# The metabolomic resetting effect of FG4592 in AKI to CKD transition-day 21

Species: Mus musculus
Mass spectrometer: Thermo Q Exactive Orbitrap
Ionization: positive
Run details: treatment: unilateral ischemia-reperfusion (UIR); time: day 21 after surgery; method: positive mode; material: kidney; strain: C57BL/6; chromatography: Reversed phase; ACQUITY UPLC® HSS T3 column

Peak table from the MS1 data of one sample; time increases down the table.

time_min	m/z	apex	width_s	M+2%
12.97	302.3	2.2e6	4	-
12.97	101.1	1.6e6	23	-
12.97	402.3	7.6e5	10	-
12.97	336.3	7.1e5	9	-
12.97	336.6	4.7e5	7	-
12.97	199.1	3.5e5	9	-
13.00	142.0	1.8e6	7	-
13.00	137.0	1.5e6	6	-
13.00	91.5	5.2e5	16	-
13.00	219.1	5.0e5	4	-
13.00	141.1	4.2e5	9	-
13.00	92.7	3.3e5	13	-
13.00	140.1	2.9e5	8	-
13.00	130.2	2.5e5	13	-
13.00	110.1	1.9e5	9	-
13.00	779.5	1.8e5	9	-
13.00	100.1	1.6e5	18	-
13.02	409.2	2.9e6	4	-
13.02	113.0	1.9e6	19	-
13.02	171.1	1.6e6	9	-
13.02	300.3	9.8e5	7	-
13.02	132.0	9.3e5	9	-
13.02	84.1	8.6e5	6	-
13.02	228.2	8.3e5	8	-
13.02	339.2	5.9e5	13	-
13.02	138.1	3.5e5	26	-
13.02	454.3	2.9e5	4	-
13.02	122.1	2.2e5	19	-
13.05	132.5	2.8e6	46	-
13.05	116.1	2.4e6	6	-
13.05	102.1	2.1e6	22	-
13.05	360.3	1.9e6	9	-
13.05	478.2	1.5e6	6	-
13.05	150.1	6.3e5	66	-
13.05	392.3	3.1e5	14	-
13.05	183.1	2.8e5	23	-
13.05	186.1	2.6e5	9	-
13.05	275.2	2.4e5	11	-
13.05	157.1	2.1e5	27	-
13.05	139.0	2.0e5	6	-
13.05	328.3	1.9e5	6	-
13.05	168.1	1.8e5	31	-
13.05	147.1	1.8e5	12	-
13.07	132.1	2.5e6	15	-
13.07	84.0	1.5e6	326	-
13.07	301.3	1.3e6	6	-
13.07	114.1	1.1e6	9	-
13.07	262.3	7.2e5	7	-
13.07	344.3	5.1e5	6	-
13.07	130.1	5.0e5	7	-
13.07	265.1	3.8e5	6	-
13.07	787.7	3.1e5	9	-
13.07	158.0	2.5e5	30	-
13.07	568.3	2.3e5	21	-
13.07	122.1	2.1e5	79	-
13.07	130.5	2.0e5	30	-
13.07	815.7	2.0e5	40	-
13.07	99.1	1.6e5	29	-
13.10	502.3	2.1e6	9	-
13.10	113.0	1.8e6	8	-
13.10	416.3	1.6e6	6	-
13.10	90.5	1.1e6	12	-
13.10	102.1	6.8e5	25	-
13.10	132.0	6.6e5	9	-
13.10	206.1	3.1e5	28	-
13.10	275.3	1.9e5	20	-
13.10	182.0	1.8e5	39	-
13.12	137.0	1.6e6	23	-
13.12	159.0	1.4e6	9	-
13.12	331.3	1.3e6	34	-
13.12	144.1	1.2e6	11	-
13.12	570.3	1.1e6	14	-
13.12	112.5	6.3e5	31	-
13.12	99.5	5.3e5	42	-
13.12	146.1	4.4e5	6	-
13.12	143.0	3.5e5	15	-
13.12	115.0	3.1e5	103	-
13.12	583.3	3.0e5	20	-
13.12	139.1	2.3e5	17	-
13.12	211.1	2.3e5	12	-
13.12	92.7	1.8e5	18	-
13.15	156.1	2.6e6	39	-
13.15	171.1	1.7e6	12	-
13.15	166.1	1.7e6	9	-
13.15	575.5	1.2e6	15	-
13.15	338.3	5.8e5	14	-
13.15	116.0	5.0e5	57	-
13.15	639.6	4.6e5	8	-
13.15	108.0	4.3e5	39	-
13.15	540.4	3.8e5	11	-
13.15	289.3	3.4e5	22	-
13.15	242.2	2.9e5	6	-
13.15	372.3	2.9e5	17	-
13.15	412.8	2.7e5	6	-
13.15	116.5	2.6e5	26	-
13.15	106.0	2.6e5	79	-
13.15	130.2	2.2e5	11	-
13.15	140.1	2.0e5	14	-
13.15	164.0	1.7e5	18	-
13.17	116.1	2.4e6	55	-
13.17	155.0	2.1e6	20	-
13.17	350.3	1.1e6	6	-
13.17	114.1	1.0e6	9	-
13.17	120.1	1.0e6	21	-
13.17	274.3	8.5e5	9	-
13.17	555.3	5.0e5	20	-
13.17	573.3	4.0e5	18	-
13.17	133.0	3.2e5	28	-
13.17	508.4	2.8e5	21	-
13.17	125.1	2.4e5	30	-
13.17	671.5	2.3e5	38	-
13.20	332.3	2.6e6	6	-
13.20	362.8	2.3e6	6	-
13.20	183.0	1.3e6	26	-
13.20	242.3	6.7e5	8	-
13.20	723.6	6.4e5	6	-
13.20	109.5	5.6e5	42	-
13.20	200.0	4.0e5	78	-
13.20	174.1	3.1e5	23	-
13.20	509.3	2.7e5	27	-
13.20	152.1	2.3e5	55	-
13.20	514.3	2.3e5	12	-
13.20	122.1	2.2e5	15	-
13.20	239.2	1.8e5	12	-
13.22	159.0	1.6e6	49	16
13.22	256.3	1.5e6	9	-
13.22	127.1	7.8e5	57	-
13.22	302.3	7.8e5	12	-
13.22	336.3	4.7e5	18	-
13.22	126.1	4.5e5	51	-
13.22	193.0	4.3e5	45	-
13.22	237.2	2.9e5	14	-
13.22	205.0	2.3e5	15	-
13.25	415.2	2.2e6	6	-
13.25	166.0	2.0e6	51	18
13.25	437.2	2.0e6	6	-
13.25	166.1	1.4e6	8	25
13.25	104.1	1.4e6	23	-
13.25	120.0	1.3e6	100	-
13.25	156.1	9.1e5	12	-
13.25	524.3	6.0e5	17	-
13.25	551.5	5.4e5	34	-
13.25	146.1	4.3e5	8	-
13.25	432.3	3.7e5	5	-
13.25	167.0	3.5e5	39	-
13.25	335.2	3.4e5	6	-
13.25	206.1	2.5e5	9	-
13.25	135.1	2.0e5	31	-
13.25	491.3	1.8e5	12	-
13.25	319.3	1.8e5	18	-
13.25	201.0	1.6e5	27	-
13.25	550.4	1.6e5	15	-
13.28	132.5	2.8e6	12	-
13.28	546.3	2.5e6	14	8
13.28	142.0	2.3e6	43	18
13.28	354.3	2.3e6	8	-
13.28	526.3	2.2e6	14	-
13.28	185.0	2.2e6	85	-
13.28	132.1	2.1e6	21	-
13.28	102.1	1.8e6	9	-
13.28	111.5	1.5e6	97	-
13.28	196.0	1.1e6	76	-
13.28	198.0	1.0e6	75	-
13.28	341.2	9.5e5	5	-
13.28	226.0	8.7e5	58	-
13.28	286.3	8.3e5	6	-
13.28	272.3	8.2e5	14	-
13.28	187.0	8.0e5	91	-
13.28	128.1	6.5e5	31	-
13.28	102.1	5.9e5	49	-
13.28	310.3	5.3e5	9	-
13.28	267.1	5.3e5	5	-
13.28	340.2	4.8e5	9	-
13.28	91.5	4.6e5	51	-
13.28	140.1	4.4e5	11	-
13.28	228.0	3.6e5	52	-
13.28	344.3	3.6e5	9	-
13.28	191.1	3.2e5	24	-
13.28	291.2	1.8e5	48	-
13.30	314.3	2.5e6	6	-
13.30	398.4	1.1e6	4	-
13.30	144.1	1.1e6	11	-
13.30	358.3	5.9e5	6	-
13.30	177.1	4.1e5	9	-
13.30	199.2	4.0e5	27	-
13.30	392.3	3.4e5	11	-
13.30	182.0	3.2e5	31	-
13.30	237.0	2.8e5	40	-
13.30	442.4	2.5e5	6	-
13.30	99.0	2.1e5	32	-
13.30	153.1	1.9e5	21	-
13.30	299.1	1.8e5	13	-
13.30	572.3	1.6e5	12	-
13.33	296.2	1.2e6	25	-
13.33	130.5	9.8e5	43	-
13.33	121.0	5.2e5	94	-
13.33	151.1	4.6e5	18	-
13.33	466.3	3.8e5	46	-
13.33	354.9	2.9e5	34	-
13.33	154.0	2.6e5	61	-
13.33	552.5	2.5e5	48	-
13.33	224.1	2.3e5	12	-
13.33	723.5	1.7e5	30	-
13.33	708.5	1.7e5	13	-
13.35	330.3	1.4e6	6	-
13.35	317.2	7.7e5	13	-
13.35	156.1	4.7e5	6	-
13.35	348.3	4.6e5	6	-
13.35	146.1	4.4e5	12	-
13.35	787.7	4.4e5	15	-
13.35	122.1	2.4e5	45	-
13.38	269.1	1.7e6	4	-
13.38	575.5	1.6e6	16	-
13.38	329.0	1.3e6	6	-
13.38	327.0	1.3e6	6	-
13.38	90.5	1.2e6	27	-
13.38	113.0	1.1e6	85	-
13.38	111.5	8.3e5	48	-
13.38	88.1	7.1e5	58	-
13.38	344.3	5.7e5	6	-
13.38	430.4	4.6e5	7	-
13.38	187.1	2.4e5	18	-
13.38	99.0	2.1e5	12	-
13.38	125.1	1.6e5	7	-
13.40	462.4	2.6e6	4	-
13.40	358.3	2.4e6	12	-
13.40	110.0	2.2e6	10	-
13.40	137.0	1.6e6	40	-
13.40	207.0	1.5e6	87	-
13.40	335.2	1.3e6	9	-
13.40	144.1	1.1e6	30	-
13.40	193.1	8.8e5	21	-
13.40	484.4	8.5e5	6	-
13.40	112.5	6.0e5	13	-
13.40	209.0	5.2e5	79	-
13.40	143.1	2.6e5	10	-
13.40	206.1	2.4e5	22	-
13.40	138.1	2.4e5	24	-
13.40	211.2	1.8e5	29	-
13.42	440.4	2.2e6	6	-
13.42	424.3	1.5e6	4	-
13.42	328.3	4.2e5	12	-
13.42	345.6	3.4e5	19	-
13.42	186.1	3.1e5	36	-
13.42	569.3	2.9e5	4	-
13.42	110.5	1.9e5	7	-
13.42	672.5	1.6e5	27	-
13.42	184.1	1.6e5	9	-
13.45	773.5	2.3e6	4	-
13.45	118.1	2.0e6	10	-
13.45	449.3	1.7e6	7	-
13.45	166.1	1.5e6	12	-
13.45	286.3	1.4e6	6	-
13.45	414.2	9.6e5	6	-
13.45	344.3	7.2e5	10	-
13.45	128.1	6.8e5	18	-
13.45	454.8	4.5e5	9	-
13.45	770.6	2.4e5	18	-
13.45	154.1	2.4e5	66	-
13.47	415.2	2.3e6	7	-
13.47	814.7	1.1e6	27	-
13.47	572.4	1.0e6	12	26
13.47	388.2	1.0e6	7	-
13.47	338.3	5.0e5	22	-
13.47	143.0	3.5e5	12	-
13.47	345.2	3.0e5	10	-
13.47	174.1	2.6e5	15	-
13.47	125.1	2.2e5	34	-
13.50	544.3	1.9e6	15	-
13.50	437.2	1.8e6	4	-
13.50	114.1	8.1e5	9	-
13.50	88.1	7.3e5	13	-
13.50	456.3	6.0e5	7	-
13.50	468.3	5.2e5	6	-
13.50	209.2	4.4e5	7	-
13.50	111.1	3.1e5	9	-
13.50	216.0	2.6e5	31	-
13.50	385.3	2.3e5	10	-
13.52	118.1	2.5e6	10	-
13.52	502.3	2.2e6	15	-
13.52	444.4	2.1e6	4	-
13.52	104.1	1.7e6	13	-
13.52	166.1	1.7e6	13	-
13.52	455.8	1.4e6	15	-
13.52	183.0	1.3e6	28	18
13.52	84.1	1.2e6	54	-
13.52	378.3	8.6e5	10	-
13.52	236.1	8.1e5	7	-
13.52	328.4	7.7e5	7	-
13.52	179.0	5.8e5	82	-
13.52	298.3	5.7e5	19	-
13.52	192.0	5.0e5	15	-
13.52	252.1	5.0e5	12	-
13.52	657.2	4.7e5	9	-
13.52	146.1	4.4e5	9	-
13.52	276.2	3.4e5	15	-
13.52	562.3	3.2e5	7	-
13.52	254.6	2.9e5	10	-
13.52	98.1	2.9e5	30	-
13.52	346.0	2.4e5	13	-
13.52	614.2	2.2e5	6	-
13.52	169.1	2.2e5	39	-
13.52	233.6	2.2e5	18	-
13.52	745.6	1.9e5	7	-
13.55	256.1	2.3e6	13	-
13.55	235.1	2.1e6	13	-
13.55	466.4	1.8e6	6	-
13.55	135.1	1.4e6	10	-
13.55	257.2	9.1e5	6	-
13.55	787.7	6.8e5	21	-
13.55	551.5	6.7e5	10	-
13.55	221.2	5.2e5	13	-
13.55	188.0	4.7e5	15	-
13.55	107.1	4.6e5	63	-
13.55	290.3	4.4e5	13	-
13.55	358.7	3.1e5	9	-
13.55	280.3	3.1e5	12	-
13.55	785.6	2.9e5	42	-
13.55	810.6	2.8e5	33	-
13.55	762.6	2.6e5	28	-
13.55	674.5	2.5e5	37	-
13.55	502.3	2.3e5	17	-
13.55	236.6	2.1e5	13	-
13.55	747.5	1.9e5	32	-
13.57	265.3	2.3e6	12	-
13.57	575.5	1.7e6	10	-
13.57	299.2	1.5e6	6	-
13.57	814.7	1.4e6	17	-
13.57	380.3	1.2e6	12	-
13.57	114.1	1.1e6	24	-
13.57	165.1	9.4e5	10	-
13.57	359.7	9.3e5	10	-
13.57	516.4	9.2e5	14	-
13.57	397.3	8.5e5	15	-
13.57	577.5	7.8e5	54	-
13.57	277.1	7.0e5	6	-
13.57	449.1	7.0e5	9	-
13.57	247.2	6.9e5	10	-
13.57	760.6	5.7e5	37	-
13.57	697.5	5.7e5	39	-
13.57	788.7	5.6e5	34	-
13.57	234.1	5.4e5	21	-
13.57	355.7	5.1e5	10	-
13.57	835.5	4.5e5	60	-
13.57	193.2	3.8e5	21	-
13.57	129.1	3.6e5	15	-
13.57	538.4	3.1e5	18	-
13.57	447.3	2.5e5	7	-
13.57	155.1	2.2e5	15	-
13.60	379.8	2.3e6	12	-
13.60	423.3	2.2e6	9	-
13.60	359.2	2.0e6	12	-
13.60	132.1	1.9e6	9	-
13.60	114.1	9.6e5	19	-
13.60	256.3	9.6e5	6	-
13.60	236.1	8.4e5	9	-
13.60	360.2	7.4e5	12	-
13.60	312.3	6.8e5	12	-
13.60	130.1	6.2e5	11	-
13.60	323.3	6.1e5	10	-
13.60	92.7	6.1e5	16	-
13.60	235.6	5.8e5	13	-
13.60	353.3	5.3e5	12	-
13.60	144.1	4.8e5	34	-
13.60	801.7	4.5e5	33	-
13.60	141.0	4.5e5	58	-
13.60	317.3	4.0e5	22	-
13.60	360.7	3.9e5	10	-
13.60	510.4	3.8e5	12	-
13.60	87.1	3.7e5	24	-
13.60	186.1	3.6e5	4	-
13.60	293.2	3.3e5	29	-
13.60	160.1	2.6e5	27	-
13.60	749.5	2.5e5	36	-
13.60	153.1	2.3e5	37	-
13.60	750.5	2.2e5	7	-
13.60	212.2	2.1e5	15	-
13.60	202.0	2.1e5	36	-
13.60	87.1	1.9e5	21	-
13.60	148.1	1.8e5	31	-
13.62	804.5	2.4e6	34	21
13.62	376.3	2.1e6	6	-
13.62	118.1	2.0e6	4	-
13.62	350.3	1.7e6	6	-
13.62	140.1	1.6e6	12	-
13.62	105.0	1.3e6	52	-
13.62	190.0	1.3e6	15	-
13.62	467.2	1.2e6	15	-
13.62	256.2	1.2e6	6	-
13.62	500.3	1.1e6	7	-
13.62	376.8	1.1e6	7	-
13.62	231.0	9.4e5	15	-
13.62	257.1	9.3e5	7	-
13.62	344.4	7.4e5	9	-
13.62	568.3	7.1e5	12	-
13.62	456.3	6.3e5	9	-
13.62	479.3	5.7e5	4	-
13.62	337.2	4.5e5	9	-
13.62	251.1	4.2e5	4	-
13.62	297.2	4.1e5	14	-
